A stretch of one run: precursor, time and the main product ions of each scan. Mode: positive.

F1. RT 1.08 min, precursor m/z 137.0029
strong (>30%): 116.005 106.998 125.011
medium (5-30%): 109.008 107.996 97.993 129.005 108.013 117.005 131.011 114.983 134.976 94.067 117.999 131.999 122.968

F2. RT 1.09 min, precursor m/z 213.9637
strong (>30%): 137.001 146.006 116.004 176.008 106.999
medium (5-30%): 97.993 138.000 147.005 177.005 125.011 117.002
weak (<5%): 108.992 145.968 107.996 155.012 90.985 118.144

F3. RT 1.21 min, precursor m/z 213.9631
strong (>30%): 146.006 137.000 176.008 116.004
medium (5-30%): 106.997 137.998 177.003 147.004 97.992 117.005 125.008
weak (<5%): 126.025 107.997 141.056 98.989 102.952 120.003 110.994 156.006 144.986 108.991 137.078 100.916 123.046 136.940 97.085 136.891

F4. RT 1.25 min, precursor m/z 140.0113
strong (>30%): 140.009 116.004 109.011 110.007 125.010 117.001 118.012 106.999
medium (5-30%): 131.998 100.005 126.007 132.996 107.996 129.018 119.013 128.017 120.018 124.965 119.912 115.009 113.005 123.984 120.000 107.022 106.979 101.003 101.991

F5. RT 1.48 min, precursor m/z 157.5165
strong (>30%): 116.004 106.999
medium (5-30%): 146.005 97.994 107.997 117.001 125.007 137.001 99.989 147.007 148.002 138.002 100.009 155.020 118.998 116.978 110.995
weak (<5%): 115.966 135.976 112.954 117.936 126.005 118.001 146.984 155.986

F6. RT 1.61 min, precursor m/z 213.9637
strong (>30%): 146.006 137.001 176.006 147.004
medium (5-30%): 116.004 137.999 106.999 97.995 108.997 133.973 177.007
weak (<5%): 98.980 107.996 137.099 148.012 125.010 155.010 173.035 177.998 167.908 134.982 177.942 118.000 169.926 138.077 156.942 193.951

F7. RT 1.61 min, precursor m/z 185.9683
strong (>30%): 144.987 145.986 114.984 123.991
medium (5-30%): 153.990 176.969 154.990 155.991 105.979 134.916 168.986 148.993 106.979 124.987 150.949 158.958 159.966 116.908 149.989 174.970 125.989 142.966 157.963 146.983 149.944 169.937 115.982 147.001 113.963 149.909 150.929 168.959 145.058 152.935

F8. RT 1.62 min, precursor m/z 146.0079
strong (>30%): 116.004 107.000 123.990 134.919 125.010 114.986
medium (5-30%): 97.994 105.978 124.987 146.005 116.908 99.991 117.994 142.987 116.980 108.995 107.996 112.969 117.005
weak (<5%): 115.922 90.956 116.115 136.915 106.963 106.977 127.004 107.080 111.153 90.984 115.982

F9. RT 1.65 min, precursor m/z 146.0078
strong (>30%): 116.004 106.999 123.990 114.985
medium (5-30%): 97.993 105.978 115.984 134.920 124.989 117.002 125.009 99.987 107.996 122.015 116.908 103.085 133.979 98.987 88.953 116.106 102.961 113.988 146.004 136.995 108.996 125.971

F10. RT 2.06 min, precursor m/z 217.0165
strong (>30%): 146.005 137.001 147.004 116.003 138.000
medium (5-30%): 176.009 125.010 106.999 138.999 177.003 157.012 159.007 176.929 217.015 177.096 134.012 140.020 117.000 126.011 136.910 178.000 133.959 186.927 97.995 110.012 134.956 148.007 196.952 99.989 107.994 213.967 116.064 156.011 142.003 201.001

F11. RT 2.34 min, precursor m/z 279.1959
strong (>30%): 279.192
medium (5-30%): 147.004 162.974 272.917 146.006 149.018 258.920 210.991 222.111 179.950 200.929 226.945 238.971 181.947 135.962 240.989 274.966 194.925 195.905 258.972 163.970 180.976 202.877 261.218 178.943 201.912 207.980 236.934 244.868 216.938 256.910 254.945

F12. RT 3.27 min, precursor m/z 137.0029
strong (>30%): 116.004 107.000 97.993
medium (5-30%): 125.009 100.988 133.978 101.010 107.996 114.981 117.002 129.007 105.995 96.961 131.974 134.942 97.969 118.978 121.070
weak (<5%): 134.975

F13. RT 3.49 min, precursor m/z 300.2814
strong (>30%): 300.278
medium (5-30%): 140.144
weak (<5%): 298.124 263.732 298.165 240.986 257.118 291.765 267.115 256.094 223.135 224.125 123.893 231.111 139.153 123.121 209.150 225.107 238.983 283.102 252.125 275.197 232.113 183.122 256.935 108.112 220.104 223.092 281.054 216.095 285.144 242.187 281.209 268.027

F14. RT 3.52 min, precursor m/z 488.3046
strong (>30%): 470.285 413.263 426.193 275.070 366.216 474.186 486.193 213.156 409.174 470.190 295.110 301.077 421.673 237.104 352.186 473.274 370.276 337.223 393.158 485.213 225.159 245.089 385.758 399.171 411.242 110.071 281.123 239.081 348.143 209.121 139.075 158.950 191.101 217.188 229.090 257.213

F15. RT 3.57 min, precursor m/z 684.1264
strong (>30%): 682.118
medium (5-30%): 646.147 610.146 584.108 680.377 612.143 639.100 383.126 574.165 648.138 649.140 293.094 527.183 650.160 586.136 179.069 643.115 667.080 413.282 545.716 257.095 537.187 634.757 664.128 290.049 414.170 436.151 567.268
weak (<5%): 578.142 583.009 682.237 532.722 360.181 226.097 288.167 429.210

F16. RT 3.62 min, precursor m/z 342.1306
strong (>30%): 278.125 135.081 280.121 340.134 300.275 260.158 281.085 105.068 262.039 305.158 340.211 277.114 279.127 240.231 265.141 271.089 284.117 297.094 277.742 340.091
medium (5-30%): 156.005 228.077 283.109 245.114 325.194 301.177 320.128 160.034 171.121 260.713 340.065 211.066 268.139 283.137 291.192 162.057

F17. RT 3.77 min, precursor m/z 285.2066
strong (>30%): 205.132 270.159 167.022 223.129 107.084 121.100 105.071 267.190 209.110 283.220 203.101 247.106 125.052 150.056 163.082 227.140 107.970 217.059 268.227 109.116 138.051 283.188 137.096 253.144 151.079 268.300 133.104 188.983 170.117 175.157 187.969 235.133 239.121 243.043

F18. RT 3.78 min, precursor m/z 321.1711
strong (>30%): 162.971 319.217 240.986 282.197 221.127 305.207 319.186 95.087 180.984 159.121 319.153 255.168 278.037 293.169 165.104 256.150 157.104 243.130 91.055 134.061 303.222 120.077 143.082 197.132 300.062 304.874 115.056 158.106 181.979 253.115 289.166 273.124 182.979 146.062 166.051 245.113

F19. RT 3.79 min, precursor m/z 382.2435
strong (>30%): 318.239 319.244
medium (5-30%): 260.195 288.228 148.072 289.233 380.255 379.202 345.157 206.113 380.220 275.189 171.116 176.105 379.241 323.200 307.150 311.066 334.165 336.223 380.122 49.978 237.107 278.197 198.210 159.078 200.106 337.150 341.145 212.152 245.136 282.700 136.069 216.906 314.110 354.077

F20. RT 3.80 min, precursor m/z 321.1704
strong (>30%): 321.167
medium (5-30%): 162.973 319.191 256.151 105.072 209.150 121.104 278.174 134.093 257.197 147.110 187.143 125.019 249.175 311.660
weak (<5%): 210.151 201.092 131.083 181.990 277.129 282.235 180.982 188.108 318.155 209.073 305.921 150.084 163.978 213.124 218.092 242.984 250.125 302.216 237.148 271.171 288.117

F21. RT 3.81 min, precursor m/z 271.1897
strong (>30%): 271.187
medium (5-30%): 157.099 237.177 199.006 107.057 175.149 269.090 205.109 108.081 223.080 125.015 201.081 242.150 265.109 151.110 209.101 197.059 210.090 211.127 194.079 269.120 199.127 223.210 227.181 127.032 169.105 189.816 129.068 167.978 269.158 205.188 226.136 137.097 143.082 151.073 226.055

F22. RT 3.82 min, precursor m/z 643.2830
strong (>30%): 643.274
medium (5-30%): 565.245 625.267 583.251 641.255 333.204 519.239 593.233 581.236 641.304 315.194 509.221 597.271 358.111 565.205 305.142 521.225 548.218 555.223 566.233 524.235 587.150 568.279 552.231 510.219 547.240 584.223 533.216 537.245 332.194 584.260 639.475 479.276 386.165 551.226 176.112

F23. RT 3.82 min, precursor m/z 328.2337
strong (>30%): 268.121 277.128
medium (5-30%): 253.112 245.105 328.229 291.118 297.122 196.097 269.125 239.119 157.841 264.228 326.159 230.098 285.189 295.293 321.141 175.081 258.104 216.095 278.217 260.107 225.132 254.104 266.102 307.870 191.085 197.110 248.162 256.037 140.143 225.096 240.120 236.167 277.050 133.102

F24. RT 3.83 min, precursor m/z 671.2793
strong (>30%): 570.243 525.210 333.207 511.237 539.222 526.255 382.247 527.221 668.387 512.236 653.421 552.236 566.217 584.217 383.214 563.237 443.231 553.244 571.252 456.282 553.291 378.216 127.079 582.221 440.107 555.225 597.238 605.801 464.267 486.299 551.226 573.229 663.881 360.140 447.696 508.196

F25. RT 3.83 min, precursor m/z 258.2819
strong (>30%): 181.121 236.133 133.088 256.209 196.956 204.161 241.006 123.082 167.033 178.948 241.163 128.062 182.124 233.097 244.053 180.048 174.134 109.048 240.178 147.105 183.068 189.057 193.096 146.989 185.104 119.084 110.058 207.180 159.923 160.104 161.116 162.975 196.984 178.990 196.164 219.099

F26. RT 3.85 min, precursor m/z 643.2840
strong (>30%): 333.201 331.186 641.262 565.243 584.262 625.255 593.236 510.249 533.213 567.251 477.236 510.216 585.266 626.259 555.255 566.252 494.227 528.276 553.238
medium (5-30%): 582.251 523.233 332.183 520.216 612.250 185.129 583.253 552.220 640.232 534.253 162.049 334.204 509.215 611.240 511.243 525.245 354.133

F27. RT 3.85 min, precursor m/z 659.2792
strong (>30%): 657.250 657.284 599.244 572.261 500.237
medium (5-30%): 555.254 570.241 511.242 571.256 527.223 573.265 525.210 539.220 566.242 657.380 615.274 332.191 597.247 641.242 404.196 485.222 528.265 349.172 656.277 557.239 486.222 551.228 554.235 435.260 569.213 583.259 501.238 556.251 657.389 600.251 565.199

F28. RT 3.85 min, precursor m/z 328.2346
strong (>30%): 264.086 268.124 277.119 177.064 326.220 267.120 308.188 239.082 232.104 262.117 311.137 313.129 95.085 111.077 289.131 312.138 245.088 183.130 198.078 252.001 308.268 310.157 171.090 249.181 264.227 311.206 320.114 219.101 239.122 288.130 170.053 182.113 273.181 274.983 303.211 275.204

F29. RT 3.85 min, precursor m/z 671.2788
strong (>30%): 525.208 526.214 539.228 669.240 599.254 511.230 359.225 560.203 584.265 597.242 570.248 335.222 363.119 527.258 668.321 331.191 587.238 471.421 582.875 342.673 553.228 540.228 194.076 538.212 667.274 669.357 475.197 581.230 654.261 315.229 408.164 598.190 128.021 537.212 567.273 573.253

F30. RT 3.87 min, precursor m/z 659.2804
strong (>30%): 657.287 437.199 500.226 572.261 565.244
medium (5-30%): 583.253 346.203 571.252 585.270 511.238 566.252 525.214 495.202 657.370 595.234 593.237 581.234 333.198 599.246 349.161 526.213 570.246 499.237 521.255 533.213 613.325 331.157 322.171 593.343 555.261 641.266 557.958 237.073 346.170 553.257 483.206

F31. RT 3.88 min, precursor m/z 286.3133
strong (>30%): 257.128 203.081 203.107 141.073 259.106 211.083 270.283 175.115 171.108 153.074 268.314 107.086 98.976 210.179 251.206 284.296 187.081 103.055 123.082 163.145 191.178 276.165 227.197 251.101 168.135 267.200 105.066 106.084 162.970 207.129 229.208 247.995 270.241 179.000 254.211 268.115

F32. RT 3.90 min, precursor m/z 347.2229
strong (>30%): 345.201 327.193 329.206 330.209
medium (5-30%): 194.109 143.008 133.108 136.078 120.082 189.163 307.137 317.108 251.196 315.192 166.092 177.056 227.164 259.117 283.111 142.072 331.219 105.069 160.036 228.110 274.185 304.189 187.051 255.155 135.121 234.192 268.076 252.121 200.083 267.188 298.193 330.101

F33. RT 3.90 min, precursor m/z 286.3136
strong (>30%): 286.310
medium (5-30%): 247.112 227.200 284.325 269.183 211.066 115.062 184.091 215.151 105.061 115.013 133.090 160.129 174.986 145.079 179.035 268.258 151.108 230.186 187.143 204.106 209.087 167.084 199.118 284.290 101.002 239.195 135.102 185.128 190.071 206.997 247.137 153.088 169.115 251.016 253.213

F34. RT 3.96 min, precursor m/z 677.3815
strong (>30%): 515.315 398.231 638.232 336.214 363.207 674.367 516.333 263.242 279.204 534.603 589.346
medium (5-30%): 517.348 640.141 165.055 666.757 317.212 538.217 660.205 648.262 133.067 516.381 615.781 349.211 421.068 482.239 294.155 303.107 159.021 243.065 280.122 316.000 351.177 447.220 313.272 527.215 562.254

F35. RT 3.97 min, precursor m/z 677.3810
strong (>30%): 515.319 349.194 516.320 385.197 347.082 437.184 674.255 335.210 392.223
medium (5-30%): 538.877 527.237 571.176 672.737 178.064 365.217 399.243 405.191 644.508 360.117 451.334 670.906 375.997 417.071 303.166 337.150 473.221 212.097 521.218 675.490 168.110 331.154 357.192 601.366 616.231 641.308 373.239

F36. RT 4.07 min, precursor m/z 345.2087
strong (>30%): 343.186 269.189 147.112 168.019 343.312 231.174 275.158
medium (5-30%): 281.119 329.206 329.108 343.138 242.085 303.773 105.069 138.061 168.993 311.962 249.175 255.168 282.285 311.246 319.207 121.028 222.123 224.129 295.180 131.001 262.136 292.066 327.261 179.075 284.208 145.101 288.691 301.242 343.340

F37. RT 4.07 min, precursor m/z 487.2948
strong (>30%): 348.166 137.052 291.111 289.030 393.126 390.088 485.334 243.077 339.680 371.127 421.243 439.155 202.993 377.082 215.104 269.103 351.184 221.100 416.185 445.286 454.230 283.138 331.161 191.126 110.970 289.111 400.181 470.292 169.169 187.141 229.085 327.182 333.178 351.094 390.298 206.104

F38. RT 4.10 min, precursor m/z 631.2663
strong (>30%): 629.246 509.252 628.244 510.259 629.433 603.262 508.252 629.336 583.206 436.226 537.253 628.365 342.216 482.234 371.184 629.578 375.233 349.193 339.191 467.247 152.176 459.714 469.729 585.781 629.393 296.220 453.238 368.199 374.971 536.234 310.018 399.143 158.056 421.231 319.100 522.186

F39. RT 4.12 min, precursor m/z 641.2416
strong (>30%): 554.212 579.222 509.185 555.215 580.222 495.207 510.186
medium (5-30%): 520.206 551.224 591.222 508.213 519.204 510.217 537.216 511.225 503.215 539.258 506.189 570.248 639.378 623.250 505.223 496.211 538.217 560.250 569.235 566.216 234.034 349.202 624.241 217.202 288.242 563.218 343.163 344.162 315.053

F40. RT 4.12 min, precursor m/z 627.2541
strong (>30%): 549.207 625.256 609.237 550.220 577.202 581.237 487.748 503.205 495.214 568.232 504.201 533.213 610.233 535.192 569.242 537.208 607.255 522.202 465.236 507.189 520.209 437.234 565.215 611.242
medium (5-30%): 477.206 493.198 531.198 583.242 608.245 351.147 409.275 551.218 257.130 297.161 310.189 460.180

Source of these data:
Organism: Cyanobacteria
Mass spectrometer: maXis
Preparation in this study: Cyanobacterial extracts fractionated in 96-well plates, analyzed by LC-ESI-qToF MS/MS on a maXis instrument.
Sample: method: LC-ESI-qToF MS/MS, maXis
Project: Cyanobacteria
